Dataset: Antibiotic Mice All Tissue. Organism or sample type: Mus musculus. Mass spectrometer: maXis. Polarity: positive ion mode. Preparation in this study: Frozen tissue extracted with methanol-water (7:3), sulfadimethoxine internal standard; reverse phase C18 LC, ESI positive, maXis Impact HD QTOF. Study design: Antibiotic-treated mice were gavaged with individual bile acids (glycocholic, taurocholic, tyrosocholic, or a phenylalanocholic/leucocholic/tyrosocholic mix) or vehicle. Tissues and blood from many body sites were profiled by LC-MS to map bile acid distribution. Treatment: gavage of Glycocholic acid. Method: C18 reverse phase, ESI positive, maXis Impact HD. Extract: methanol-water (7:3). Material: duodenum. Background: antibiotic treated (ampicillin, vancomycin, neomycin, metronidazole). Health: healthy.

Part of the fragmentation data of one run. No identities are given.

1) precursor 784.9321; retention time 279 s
pico 337.251 intens. 192
pico 392.190 intens. 82
pico 462.264 intens. 813
pico 463.266 intens. 247
pico 464.281 intens. 77
pico 480.277 intens. 393
pico 481.278 intens. 116
pico 498.287 intens. 330
pico 499.294 intens. 76
pico 516.289 intens. 228
pico 517.296 intens. 112
pico 520.270 intens. 66
pico 538.281 intens. 1000
pico 539.299 intens. 173

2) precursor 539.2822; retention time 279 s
pico 148.003 intens. 1000
pico 149.996 intens. 68
pico 338.249 intens. 68
pico 395.255 intens. 229
pico 396.258 intens. 118
pico 413.256 intens. 135
pico 464.269 intens. 68
pico 484.248 intens. 341
pico 485.259 intens. 97
pico 486.241 intens. 98
pico 500.203 intens. 69
pico 502.255 intens. 255
pico 503.260 intens. 100
pico 520.265 intens. 95

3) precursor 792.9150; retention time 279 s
pico 203.112 intens. 65
pico 337.247 intens. 81
pico 462.267 intens. 1000
pico 463.261 intens. 198
pico 464.269 intens. 151
pico 465.264 intens. 70
pico 480.274 intens. 430
pico 481.282 intens. 73
pico 498.287 intens. 163
pico 499.286 intens. 84
pico 516.297 intens. 182
pico 517.305 intens. 72
pico 538.273 intens. 151
pico 539.278 intens. 120

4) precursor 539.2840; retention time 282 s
pico 110.071 intens. 89
pico 120.081 intens. 234
pico 129.101 intens. 67
pico 148.003 intens. 1000
pico 159.085 intens. 80
pico 186.123 intens. 64
pico 337.252 intens. 75
pico 377.234 intens. 85
pico 395.255 intens. 153
pico 413.263 intens. 207
pico 484.239 intens. 239
pico 485.228 intens. 58
pico 486.239 intens. 71
pico 502.257 intens. 244

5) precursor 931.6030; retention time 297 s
pico 337.244 intens. 99
pico 412.275 intens. 837
pico 413.279 intens. 235
pico 414.280 intens. 40
pico 430.285 intens. 1000
pico 431.288 intens. 299
pico 432.291 intens. 45
pico 448.295 intens. 531
pico 449.299 intens. 145
pico 466.306 intens. 877
pico 467.309 intens. 243
pico 931.608 intens. 43

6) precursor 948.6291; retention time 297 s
pico 412.276 intens. 161
pico 413.280 intens. 44
pico 430.286 intens. 270
pico 431.290 intens. 81
pico 448.297 intens. 233
pico 449.300 intens. 62
pico 466.307 intens. 1000
pico 467.310 intens. 291
pico 468.313 intens. 44
pico 483.332 intens. 79
pico 488.290 intens. 84
pico 931.607 intens. 87
pico 932.610 intens. 49

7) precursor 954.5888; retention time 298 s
pico 412.280 intens. 112
pico 413.285 intens. 43
pico 430.293 intens. 61
pico 431.296 intens. 48
pico 448.304 intens. 43
pico 466.315 intens. 97
pico 467.319 intens. 113
pico 468.322 intens. 61
pico 488.295 intens. 1000
pico 489.298 intens. 304
pico 490.304 intens. 56

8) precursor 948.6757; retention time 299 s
pico 412.283 intens. 187
pico 413.287 intens. 82
pico 430.294 intens. 303
pico 431.298 intens. 97
pico 448.300 intens. 227
pico 449.305 intens. 134
pico 466.313 intens. 1000
pico 467.318 intens. 259
pico 468.316 intens. 70
pico 483.337 intens. 68
pico 488.294 intens. 109
pico 931.615 intens. 57

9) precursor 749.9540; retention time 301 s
pico 464.282 intens. 1000
pico 465.286 intens. 311
pico 466.280 intens. 110
pico 482.294 intens. 260
pico 483.295 intens. 84
pico 500.304 intens. 63

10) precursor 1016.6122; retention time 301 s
pico 462.263 intens. 125
pico 464.283 intens. 1000
pico 465.285 intens. 273
pico 466.280 intens. 96
pico 480.278 intens. 148
pico 481.279 intens. 61
pico 482.290 intens. 511
pico 483.294 intens. 126
pico 484.279 intens. 49
pico 498.292 intens. 127
pico 499.292 intens. 81
pico 500.301 intens. 185
pico 516.294 intens. 74
pico 522.283 intens. 213

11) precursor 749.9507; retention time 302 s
pico 464.279 intens. 1000
pico 465.283 intens. 316
pico 466.283 intens. 76
pico 482.291 intens. 298
pico 483.295 intens. 87
pico 500.301 intens. 80

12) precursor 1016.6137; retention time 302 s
pico 462.263 intens. 182
pico 463.268 intens. 63
pico 464.280 intens. 1000
pico 465.290 intens. 259
pico 466.282 intens. 69
pico 480.276 intens. 201
pico 482.293 intens. 349
pico 483.301 intens. 137
pico 498.281 intens. 79
pico 500.299 intens. 95
pico 516.305 intens. 63
pico 517.319 intens. 69
pico 520.264 intens. 53
pico 522.285 intens. 277

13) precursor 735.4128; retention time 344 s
pico 157.063 intens. 524
pico 171.075 intens. 695
pico 175.069 intens. 573
pico 226.080 intens. 507
pico 244.091 intens. 487
pico 258.110 intens. 777
pico 268.228 intens. 1000
pico 337.251 intens. 513
pico 355.260 intens. 750
pico 396.285 intens. 491
pico 406.268 intens. 905
pico 424.283 intens. 650
pico 493.305 intens. 801
pico 511.311 intens. 700

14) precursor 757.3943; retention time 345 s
pico 110.072 intens. 152
pico 129.108 intens. 128
pico 131.083 intens. 93
pico 132.081 intens. 86
pico 157.100 intens. 80
pico 159.091 intens. 124
pico 184.069 intens. 712
pico 185.079 intens. 117
pico 198.136 intens. 75
pico 201.130 intens. 147
pico 211.149 intens. 70
pico 299.133 intens. 215
pico 656.342 intens. 113
pico 757.389 intens. 1000

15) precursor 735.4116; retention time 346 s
pico 129.104 intens. 419
pico 147.077 intens. 190
pico 157.060 intens. 262
pico 175.071 intens. 292
pico 189.089 intens. 207
pico 244.094 intens. 384
pico 258.109 intens. 359
pico 268.227 intens. 1000
pico 269.236 intens. 244
pico 355.261 intens. 308
pico 406.271 intens. 405
pico 424.279 intens. 396
pico 493.314 intens. 284
pico 511.313 intens. 259

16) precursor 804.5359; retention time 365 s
pico 104.107 intens. 285
pico 431.217 intens. 533
pico 432.222 intens. 77
pico 490.289 intens. 1000
pico 491.292 intens. 176

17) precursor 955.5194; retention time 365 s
pico 230.114 intens. 113
pico 275.137 intens. 159
pico 335.258 intens. 78
pico 336.263 intens. 86
pico 337.232 intens. 83
pico 358.179 intens. 69
pico 376.186 intens. 243
pico 458.266 intens. 97
pico 468.306 intens. 110
pico 476.278 intens. 1000
pico 477.282 intens. 303
pico 478.281 intens. 86
pico 504.249 intens. 157
pico 617.321 intens. 125

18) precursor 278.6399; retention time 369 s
pico 98.988 intens. 88
pico 104.107 intens. 222
pico 112.992 intens. 338
pico 125.001 intens. 281
pico 130.998 intens. 100
pico 154.942 intens. 156
pico 162.946 intens. 114
pico 184.074 intens. 1000
pico 198.969 intens. 111
pico 210.966 intens. 130
pico 216.979 intens. 290
pico 228.975 intens. 109
pico 240.098 intens. 79
pico 256.169 intens. 83

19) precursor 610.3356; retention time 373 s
pico 95.085 intens. 54
pico 110.070 intens. 43
pico 121.085 intens. 43
pico 176.096 intens. 82
pico 184.077 intens. 64
pico 215.183 intens. 52
pico 220.036 intens. 81
pico 263.238 intens. 69
pico 337.273 intens. 1000
pico 338.274 intens. 327
pico 399.325 intens. 124
pico 400.334 intens. 53

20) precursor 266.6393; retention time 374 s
pico 93.069 intens. 177
pico 104.107 intens. 613
pico 112.991 intens. 271
pico 124.996 intens. 154
pico 131.003 intens. 216
pico 136.929 intens. 249
pico 149.014 intens. 129
pico 154.938 intens. 122
pico 162.946 intens. 194
pico 184.074 intens. 1000
pico 190.964 intens. 228
pico 192.955 intens. 170
pico 216.980 intens. 278
pico 228.976 intens. 172

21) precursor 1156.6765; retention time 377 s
pico 337.273 intens. 1000
pico 338.277 intens. 202
pico 478.294 intens. 872
pico 479.298 intens. 234
pico 480.298 intens. 43

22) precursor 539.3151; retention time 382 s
pico 86.096 intens. 43
pico 104.107 intens. 41
pico 146.982 intens. 766
pico 184.073 intens. 78
pico 240.100 intens. 134
pico 337.274 intens. 445
pico 338.282 intens. 48
pico 359.254 intens. 72
pico 483.250 intens. 1000
pico 484.250 intens. 66

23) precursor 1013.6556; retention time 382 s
pico 104.109 intens. 90
pico 184.075 intens. 1000
pico 185.077 intens. 95
pico 337.267 intens. 64
pico 478.295 intens. 96
pico 494.328 intens. 147
pico 495.326 intens. 76
pico 504.317 intens. 44
pico 520.341 intens. 738
pico 521.344 intens. 258
pico 542.317 intens. 140
pico 544.333 intens. 58
pico 1013.658 intens. 96

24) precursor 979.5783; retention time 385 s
pico 313.274 intens. 93
pico 314.273 intens. 77
pico 337.269 intens. 211
pico 361.274 intens. 158
pico 460.278 intens. 126
pico 478.296 intens. 490
pico 479.264 intens. 95
pico 479.294 intens. 159
pico 480.302 intens. 82
pico 484.286 intens. 178
pico 500.270 intens. 224
pico 501.271 intens. 93
pico 502.293 intens. 1000
pico 503.295 intens. 139

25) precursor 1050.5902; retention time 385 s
pico 184.071 intens. 90
pico 216.064 intens. 48
pico 263.234 intens. 58
pico 337.273 intens. 203
pico 338.280 intens. 50
pico 339.278 intens. 50
pico 460.283 intens. 173
pico 461.288 intens. 88
pico 478.292 intens. 1000
pico 479.295 intens. 210
pico 480.298 intens. 50
pico 482.325 intens. 47
pico 531.267 intens. 59
pico 542.323 intens. 63

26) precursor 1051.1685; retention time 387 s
pico 478.287 intens. 53
pico 520.342 intens. 1000
pico 521.344 intens. 265
pico 522.346 intens. 66
pico 542.322 intens. 217
pico 543.328 intens. 90
pico 544.342 intens. 89
pico 545.358 intens. 41
pico 1039.673 intens. 362
pico 1040.688 intens. 192
pico 1041.682 intens. 57

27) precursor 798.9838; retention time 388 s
pico 86.096 intens. 44
pico 104.107 intens. 1000
pico 105.110 intens. 48
pico 184.071 intens. 48
pico 483.253 intens. 57
pico 520.339 intens. 187
pico 534.366 intens. 43
pico 539.315 intens. 41
pico 542.324 intens. 468
pico 543.335 intens. 123
pico 544.333 intens. 41
pico 566.346 intens. 50
pico 798.975 intens. 87

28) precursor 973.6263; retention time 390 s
pico 104.107 intens. 94
pico 184.073 intens. 101
pico 313.277 intens. 74
pico 314.271 intens. 45
pico 337.273 intens. 137
pico 454.292 intens. 54
pico 460.284 intens. 48
pico 476.281 intens. 56
pico 478.291 intens. 128
pico 479.299 intens. 77
pico 520.341 intens. 1000
pico 521.342 intens. 301
pico 522.342 intens. 62
pico 542.311 intens. 40

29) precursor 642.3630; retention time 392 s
pico 122.061 intens. 186
pico 140.070 intens. 142
pico 152.071 intens. 341
pico 170.082 intens. 83
pico 188.091 intens. 636
pico 189.094 intens. 74
pico 206.102 intens. 202
pico 220.039 intens. 115
pico 294.076 intens. 136
pico 339.289 intens. 1000
pico 340.292 intens. 246
pico 540.306 intens. 142
pico 558.321 intens. 209
pico 559.322 intens. 98

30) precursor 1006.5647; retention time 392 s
pico 184.073 intens. 92
pico 260.054 intens. 84
pico 313.273 intens. 893
pico 314.278 intens. 217
pico 326.270 intens. 91
pico 393.241 intens. 370
pico 394.251 intens. 86
pico 480.274 intens. 372
pico 481.275 intens. 75
pico 498.284 intens. 1000
pico 499.287 intens. 193
pico 500.277 intens. 154
pico 508.338 intens. 185
pico 509.342 intens. 99

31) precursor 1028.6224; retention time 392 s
pico 104.108 intens. 86
pico 184.074 intens. 162
pico 508.341 intens. 82
pico 520.263 intens. 64
pico 520.341 intens. 1000
pico 521.347 intens. 246
pico 522.354 intens. 44
pico 531.270 intens. 45

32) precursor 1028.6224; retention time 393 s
pico 104.107 intens. 64
pico 184.075 intens. 126
pico 339.286 intens. 49
pico 508.340 intens. 89
pico 518.324 intens. 165
pico 519.327 intens. 77
pico 520.267 intens. 62
pico 520.339 intens. 1000
pico 521.344 intens. 281
pico 522.347 intens. 51

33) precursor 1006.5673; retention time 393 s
pico 184.073 intens. 800
pico 185.077 intens. 79
pico 313.276 intens. 142
pico 393.240 intens. 83
pico 480.272 intens. 74
pico 496.341 intens. 1000
pico 497.343 intens. 266
pico 498.284 intens. 223
pico 498.353 intens. 57
pico 499.287 intens. 56
pico 508.341 intens. 128
pico 509.346 intens. 48

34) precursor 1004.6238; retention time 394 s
pico 184.073 intens. 935
pico 185.075 intens. 67
pico 496.339 intens. 1000
pico 497.345 intens. 273
pico 498.344 intens. 49
pico 508.336 intens. 76

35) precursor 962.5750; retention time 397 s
pico 216.064 intens. 63
pico 313.275 intens. 619
pico 314.276 intens. 114
pico 393.242 intens. 67
pico 436.281 intens. 248
pico 437.288 intens. 73
pico 454.293 intens. 1000
pico 455.295 intens. 208
pico 508.341 intens. 50

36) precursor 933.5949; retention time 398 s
pico 313.275 intens. 229
pico 314.273 intens. 66
pico 337.274 intens. 47
pico 339.290 intens. 1000
pico 340.294 intens. 198
pico 436.295 intens. 53
pico 454.293 intens. 454
pico 455.304 intens. 64
pico 480.311 intens. 273
pico 481.318 intens. 81

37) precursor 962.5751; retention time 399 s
pico 313.276 intens. 115
pico 339.290 intens. 1000
pico 340.292 intens. 269
pico 454.293 intens. 206
pico 480.308 intens. 238
pico 481.315 intens. 111

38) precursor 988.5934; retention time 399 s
pico 104.109 intens. 42
pico 184.077 intens. 102
pico 339.290 intens. 1000
pico 340.294 intens. 303
pico 480.311 intens. 358
pico 481.318 intens. 81
pico 496.342 intens. 304

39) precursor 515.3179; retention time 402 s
pico 104.107 intens. 730
pico 146.982 intens. 87
pico 313.274 intens. 104
pico 459.250 intens. 1000
pico 460.255 intens. 47
pico 478.332 intens. 73

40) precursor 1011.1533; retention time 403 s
pico 104.108 intens. 75
pico 480.307 intens. 101
pico 496.339 intens. 1000
pico 497.345 intens. 223
pico 518.322 intens. 287
pico 519.330 intens. 48
pico 522.361 intens. 61

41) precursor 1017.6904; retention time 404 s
pico 104.107 intens. 73
pico 184.074 intens. 558
pico 185.078 intens. 46
pico 496.341 intens. 1000
pico 497.344 intens. 230
pico 498.347 intens. 42
pico 522.356 intens. 890
pico 523.359 intens. 252
pico 524.364 intens. 42
pico 1017.691 intens. 476

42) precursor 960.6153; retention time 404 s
pico 339.290 intens. 267
pico 340.294 intens. 63
pico 462.300 intens. 182
pico 463.304 intens. 44
pico 480.310 intens. 1000
pico 481.313 intens. 284
pico 482.318 intens. 55

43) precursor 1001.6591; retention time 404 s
pico 184.073 intens. 626
pico 185.076 intens. 43
pico 518.323 intens. 44
pico 522.356 intens. 1000
pico 523.360 intens. 266
pico 524.364 intens. 45

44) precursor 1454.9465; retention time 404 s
pico 480.308 intens. 140
pico 481.310 intens. 41
pico 496.341 intens. 1000
pico 497.344 intens. 236
pico 498.339 intens. 43
pico 522.355 intens. 90
pico 959.610 intens. 45
pico 975.641 intens. 236
pico 976.637 intens. 107

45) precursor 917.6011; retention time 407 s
pico 184.072 intens. 114
pico 216.064 intens. 74
pico 266.284 intens. 74
pico 284.298 intens. 52
pico 339.287 intens. 376
pico 419.260 intens. 66
pico 420.282 intens. 80
pico 438.297 intens. 763
pico 439.299 intens. 72
pico 462.302 intens. 241
pico 480.309 intens. 1000
pico 481.314 intens. 328
pico 482.320 intens. 62
pico 496.338 intens. 105

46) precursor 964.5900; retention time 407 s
pico 184.075 intens. 84
pico 216.060 intens. 58
pico 313.272 intens. 209
pico 339.288 intens. 596
pico 340.292 intens. 186
pico 419.249 intens. 80
pico 438.295 intens. 55
pico 462.298 intens. 208
pico 463.313 intens. 52
pico 480.307 intens. 1000
pico 481.310 intens. 222
pico 482.315 intens. 65
pico 496.343 intens. 98
pico 497.337 intens. 81

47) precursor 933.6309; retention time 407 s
pico 104.105 intens. 82
pico 184.073 intens. 130
pico 454.295 intens. 86
pico 478.323 intens. 49
pico 480.305 intens. 68
pico 496.341 intens. 1000
pico 497.348 intens. 275
pico 498.341 intens. 86
pico 518.333 intens. 56

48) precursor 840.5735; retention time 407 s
pico 104.108 intens. 307
pico 146.981 intens. 80
pico 485.262 intens. 402
pico 486.270 intens. 94
pico 542.324 intens. 95
pico 543.326 intens. 53
pico 544.339 intens. 1000
pico 545.342 intens. 374
pico 546.346 intens. 50

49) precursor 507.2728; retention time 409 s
pico 95.083 intens. 49
pico 109.106 intens. 64
pico 121.113 intens. 53
pico 122.024 intens. 85
pico 123.103 intens. 55
pico 125.002 intens. 104
pico 176.993 intens. 121
pico 184.074 intens. 1000
pico 194.994 intens. 141
pico 313.277 intens. 159
pico 365.303 intens. 77
pico 366.309 intens. 54

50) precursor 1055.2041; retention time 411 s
pico 104.108 intens. 112
pico 522.267 intens. 43
pico 522.358 intens. 1000
pico 523.360 intens. 377
pico 524.373 intens. 85
pico 544.340 intens. 360
pico 545.256 intens. 47
pico 545.347 intens. 145
pico 1043.706 intens. 515
pico 1044.708 intens. 177
pico 1045.725 intens. 98
pico 1046.732 intens. 40

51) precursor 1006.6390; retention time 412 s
pico 104.108 intens. 76
pico 184.074 intens. 115
pico 482.365 intens. 61
pico 522.359 intens. 1000
pico 523.362 intens. 301
pico 524.365 intens. 58

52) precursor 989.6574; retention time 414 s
pico 104.106 intens. 115
pico 184.075 intens. 171
pico 365.302 intens. 52
pico 480.344 intens. 65
pico 496.341 intens. 43
pico 506.325 intens. 113
pico 520.337 intens. 55
pico 522.358 intens. 1000
pico 523.357 intens. 314
pico 524.362 intens. 54

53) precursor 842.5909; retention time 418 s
pico 104.107 intens. 213
pico 485.266 intens. 277
pico 486.271 intens. 61
pico 544.340 intens. 1000
pico 545.345 intens. 267
pico 546.346 intens. 62

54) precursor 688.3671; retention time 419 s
pico 134.061 intens. 54
pico 150.052 intens. 65
pico 166.049 intens. 1000
pico 184.073 intens. 121
pico 196.063 intens. 281
pico 197.066 intens. 68
pico 214.072 intens. 626
pico 215.072 intens. 148
pico 232.083 intens. 298
pico 233.087 intens. 68
pico 341.306 intens. 423
pico 342.308 intens. 163
pico 504.281 intens. 58
pico 568.292 intens. 62

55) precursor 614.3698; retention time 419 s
pico 111.118 intens. 62
pico 137.131 intens. 63
pico 149.133 intens. 44
pico 158.081 intens. 127
pico 159.088 intens. 40
pico 176.092 intens. 102
pico 220.037 intens. 190
pico 317.207 intens. 136
pico 318.211 intens. 40
pico 341.307 intens. 1000
pico 342.310 intens. 201

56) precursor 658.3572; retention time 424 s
pico 104.110 intens. 75
pico 120.046 intens. 214
pico 140.073 intens. 102
pico 166.051 intens. 970
pico 184.033 intens. 85
pico 184.063 intens. 599
pico 202.073 intens. 546
pico 203.077 intens. 86
pico 217.087 intens. 85
pico 220.086 intens. 402
pico 341.306 intens. 1000
pico 342.315 intens. 98
pico 542.320 intens. 87
pico 560.338 intens. 76

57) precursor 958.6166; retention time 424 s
pico 104.104 intens. 82
pico 164.008 intens. 47
pico 184.073 intens. 186
pico 339.288 intens. 245
pico 340.294 intens. 55
pico 401.283 intens. 85
pico 461.261 intens. 72
pico 475.285 intens. 48
pico 507.327 intens. 46
pico 508.371 intens. 107
pico 510.300 intens. 158
pico 510.357 intens. 1000
pico 511.314 intens. 54
pico 511.367 intens. 281

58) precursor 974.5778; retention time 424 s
pico 184.073 intens. 90
pico 260.053 intens. 65
pico 341.307 intens. 1000
pico 342.313 intens. 168
pico 496.345 intens. 57
pico 522.357 intens. 209
pico 523.363 intens. 60
pico 524.380 intens. 44
pico 526.316 intens. 88

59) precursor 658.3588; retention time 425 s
pico 120.045 intens. 303
pico 122.057 intens. 129
pico 129.071 intens. 72
pico 166.050 intens. 1000
pico 167.057 intens. 70
pico 184.061 intens. 507
pico 202.072 intens. 296
pico 204.082 intens. 59
pico 220.084 intens. 459
pico 249.157 intens. 62
pico 313.268 intens. 63
pico 341.307 intens. 710
pico 342.305 intens. 216
pico 526.301 intens. 61

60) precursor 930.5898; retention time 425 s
pico 341.306 intens. 1000
pico 342.308 intens. 212
pico 482.325 intens. 122

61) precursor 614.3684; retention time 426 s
pico 122.061 intens. 119
pico 140.071 intens. 188
pico 158.081 intens. 357
pico 176.092 intens. 237
pico 220.037 intens. 133
pico 276.064 intens. 63
pico 294.075 intens. 95
pico 341.306 intens. 1000
pico 342.309 intens. 254
pico 542.329 intens. 76
pico 560.335 intens. 107

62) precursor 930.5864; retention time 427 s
pico 341.306 intens. 1000
pico 342.310 intens. 206
pico 482.326 intens. 174
pico 483.330 intens. 54

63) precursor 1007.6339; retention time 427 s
pico 341.305 intens. 1000
pico 342.310 intens. 223
pico 482.327 intens. 347
pico 483.330 intens. 98

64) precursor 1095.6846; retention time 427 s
pico 341.305 intens. 132
pico 496.341 intens. 81
pico 508.304 intens. 147
pico 526.319 intens. 185
pico 560.337 intens. 355
pico 561.325 intens. 86
pico 570.290 intens. 88
pico 578.360 intens. 94
pico 596.361 intens. 117
pico 614.292 intens. 100
pico 614.368 intens. 1000
pico 615.377 intens. 344
pico 616.380 intens. 88
pico 658.383 intens. 69

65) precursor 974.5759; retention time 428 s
pico 88.040 intens. 81
pico 106.050 intens. 281
pico 155.010 intens. 79
pico 260.054 intens. 156
pico 341.305 intens. 1000
pico 342.309 intens. 282
pico 354.299 intens. 100
pico 421.273 intens. 367
pico 422.277 intens. 78
pico 508.305 intens. 324
pico 509.308 intens. 99
pico 522.354 intens. 65
pico 526.316 intens. 691
pico 527.319 intens. 190

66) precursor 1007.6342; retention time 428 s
pico 341.306 intens. 1000
pico 342.312 intens. 227
pico 421.275 intens. 73
pico 464.318 intens. 68
pico 480.312 intens. 43
pico 482.323 intens. 530
pico 483.332 intens. 111
pico 526.315 intens. 83
pico 558.351 intens. 69

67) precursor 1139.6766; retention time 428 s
pico 341.306 intens. 114
pico 560.340 intens. 321
pico 561.338 intens. 86
pico 578.352 intens. 78
pico 614.366 intens. 1000
pico 615.376 intens. 329
pico 616.379 intens. 97

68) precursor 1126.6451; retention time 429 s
pico 88.034 intens. 49
pico 106.050 intens. 230
pico 341.305 intens. 443
pico 342.317 intens. 127
pico 354.296 intens. 92
pico 421.276 intens. 236
pico 422.287 intens. 53
pico 508.306 intens. 363
pico 509.305 intens. 49
pico 511.352 intens. 83
pico 526.317 intens. 1000
pico 527.322 intens. 361
pico 528.325 intens. 98
pico 614.351 intens. 61

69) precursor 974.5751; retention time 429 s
pico 106.050 intens. 182
pico 155.012 intens. 58
pico 260.052 intens. 56
pico 341.307 intens. 1000
pico 342.309 intens. 315
pico 354.298 intens. 76
pico 421.273 intens. 391
pico 422.278 intens. 62
pico 508.307 intens. 303
pico 509.309 intens. 109
pico 522.356 intens. 66
pico 523.353 intens. 42
pico 526.315 intens. 701
pico 527.318 intens. 166

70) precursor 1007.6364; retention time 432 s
pico 341.306 intens. 309
pico 342.310 intens. 76
pico 421.271 intens. 48
pico 464.315 intens. 185
pico 465.319 intens. 44
pico 482.325 intens. 1000
pico 483.328 intens. 239
pico 484.330 intens. 41
pico 526.318 intens. 52

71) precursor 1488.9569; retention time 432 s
pico 482.250 intens. 68
pico 482.325 intens. 1000
pico 483.332 intens. 423
pico 484.326 intens. 79
pico 522.360 intens. 97
pico 963.645 intens. 954
pico 964.515 intens. 63
pico 964.568 intens. 47
pico 964.645 intens. 523
pico 965.657 intens. 149
pico 1007.479 intens. 47
pico 1007.635 intens. 303
pico 1008.642 intens. 153
pico 1488.970 intens. 87

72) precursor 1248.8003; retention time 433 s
pico 464.321 intens. 51
pico 482.326 intens. 1000
pico 483.329 intens. 335
pico 484.328 intens. 81
pico 524.380 intens. 42
pico 526.316 intens. 86
pico 527.321 intens. 66
pico 963.633 intens. 125
pico 964.654 intens. 100
pico 1007.636 intens. 116
pico 1008.638 intens. 99

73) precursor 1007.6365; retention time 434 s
pico 184.074 intens. 247
pico 341.306 intens. 261
pico 342.310 intens. 59
pico 464.315 intens. 148
pico 465.316 intens. 52
pico 482.326 intens. 1000
pico 483.331 intens. 245
pico 522.358 intens. 45
pico 524.373 intens. 422
pico 525.378 intens. 120
pico 526.314 intens. 56

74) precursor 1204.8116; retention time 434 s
pico 482.326 intens. 1000
pico 483.330 intens. 275
pico 963.648 intens. 385
pico 964.649 intens. 199
pico 965.655 intens. 55

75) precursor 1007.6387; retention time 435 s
pico 184.074 intens. 574
pico 341.307 intens. 228
pico 342.309 intens. 55
pico 464.317 intens. 139
pico 482.327 intens. 728
pico 483.331 intens. 177
pico 524.375 intens. 1000
pico 525.378 intens. 269
pico 526.319 intens. 42
pico 526.383 intens. 52

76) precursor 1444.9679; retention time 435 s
pico 482.325 intens. 784
pico 483.332 intens. 162
pico 524.374 intens. 83
pico 963.647 intens. 1000
pico 964.654 intens. 575
pico 965.654 intens. 202
pico 966.694 intens. 51
pico 1444.975 intens. 67

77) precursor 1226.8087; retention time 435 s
pico 341.297 intens. 44
pico 464.317 intens. 51
pico 482.261 intens. 62
pico 482.324 intens. 1000
pico 483.332 intens. 235
pico 484.315 intens. 53
pico 524.368 intens. 68
pico 526.381 intens. 42
pico 963.650 intens. 203
pico 964.661 intens. 86
pico 965.665 intens. 59
pico 1007.666 intens. 50
pico 1008.655 intens. 45

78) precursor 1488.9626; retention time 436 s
pico 482.271 intens. 113
pico 482.328 intens. 319
pico 483.325 intens. 105
pico 524.371 intens. 1000
pico 525.383 intens. 378
pico 526.379 intens. 73
pico 963.520 intens. 49
pico 963.657 intens. 433
pico 964.651 intens. 197
pico 965.641 intens. 52
pico 1005.644 intens. 62
pico 1005.696 intens. 171
pico 1006.690 intens. 120
pico 1007.631 intens. 107

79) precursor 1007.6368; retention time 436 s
pico 184.074 intens. 580
pico 341.306 intens. 263
pico 342.309 intens. 71
pico 421.277 intens. 57
pico 464.315 intens. 133
pico 482.327 intens. 959
pico 483.331 intens. 221
pico 484.334 intens. 40
pico 524.374 intens. 1000
pico 525.375 intens. 267
pico 526.318 intens. 81

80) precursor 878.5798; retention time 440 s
pico 88.039 intens. 54
pico 106.051 intens. 146
pico 155.009 intens. 53
pico 260.055 intens. 75
pico 267.271 intens. 52
pico 341.306 intens. 1000
pico 342.310 intens. 201
pico 354.302 intens. 82
pico 421.275 intens. 384
pico 422.279 intens. 62
pico 508.307 intens. 188
pico 509.303 intens. 49
pico 526.318 intens. 372
pico 527.321 intens. 116

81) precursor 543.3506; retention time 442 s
pico 104.108 intens. 507
pico 146.983 intens. 49
pico 341.308 intens. 56
pico 487.282 intens. 1000
pico 488.287 intens. 58
pico 506.365 intens. 49

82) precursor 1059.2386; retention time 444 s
pico 104.107 intens. 41
pico 524.375 intens. 1000
pico 525.375 intens. 223
pico 546.358 intens. 169
pico 547.354 intens. 54
pico 1047.750 intens. 468
pico 1048.752 intens. 244
pico 1049.749 intens. 93

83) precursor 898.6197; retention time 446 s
pico 104.108 intens. 239
pico 487.282 intens. 150
pico 488.288 intens. 42
pico 546.356 intens. 1000
pico 547.361 intens. 246
pico 548.363 intens. 46

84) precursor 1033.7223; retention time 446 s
pico 104.106 intens. 111
pico 524.374 intens. 1000
pico 525.373 intens. 348
pico 526.378 intens. 87
pico 546.356 intens. 175
pico 547.352 intens. 63

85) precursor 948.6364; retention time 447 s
pico 104.109 intens. 117
pico 184.071 intens. 134
pico 424.344 intens. 120
pico 425.345 intens. 46
pico 482.331 intens. 47
pico 506.362 intens. 46
pico 524.374 intens. 1000
pico 525.376 intens. 298
pico 526.380 intens. 49

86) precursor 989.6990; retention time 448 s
pico 104.108 intens. 62
pico 184.077 intens. 167
pico 466.326 intens. 58
pico 496.349 intens. 42
pico 524.372 intens. 1000
pico 525.375 intens. 275
pico 526.383 intens. 51
pico 546.368 intens. 111

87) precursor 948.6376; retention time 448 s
pico 104.109 intens. 131
pico 184.074 intens. 94
pico 341.301 intens. 52
pico 424.343 intens. 47
pico 524.306 intens. 46
pico 524.375 intens. 1000
pico 525.376 intens. 333
pico 546.353 intens. 102
pico 598.290 intens. 52

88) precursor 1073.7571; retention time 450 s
pico 104.106 intens. 190
pico 184.075 intens. 299
pico 522.352 intens. 74
pico 524.374 intens. 1000
pico 525.373 intens. 206
pico 526.383 intens. 68
pico 546.360 intens. 205
pico 550.388 intens. 982
pico 551.390 intens. 309
pico 552.395 intens. 85
pico 572.371 intens. 148
pico 573.380 intens. 68
pico 653.477 intens. 65
pico 1073.752 intens. 242

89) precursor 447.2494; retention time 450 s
pico 86.057 intens. 60
pico 113.000 intens. 83
pico 117.071 intens. 64
pico 119.051 intens. 124
pico 119.091 intens. 66
pico 123.044 intens. 361
pico 132.063 intens. 55
pico 136.076 intens. 1000
pico 165.056 intens. 417
pico 166.060 intens. 127
pico 182.084 intens. 135
pico 211.053 intens. 66
pico 285.077 intens. 65
pico 445.393 intens. 124

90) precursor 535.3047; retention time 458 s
pico 104.107 intens. 114
pico 124.999 intens. 61
pico 176.992 intens. 72
pico 184.074 intens. 1000
pico 195.002 intens. 114
pico 341.307 intens. 87

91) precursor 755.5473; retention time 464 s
pico 184.074 intens. 1000
pico 377.268 intens. 233
pico 378.273 intens. 57
pico 401.268 intens. 995
pico 402.270 intens. 231
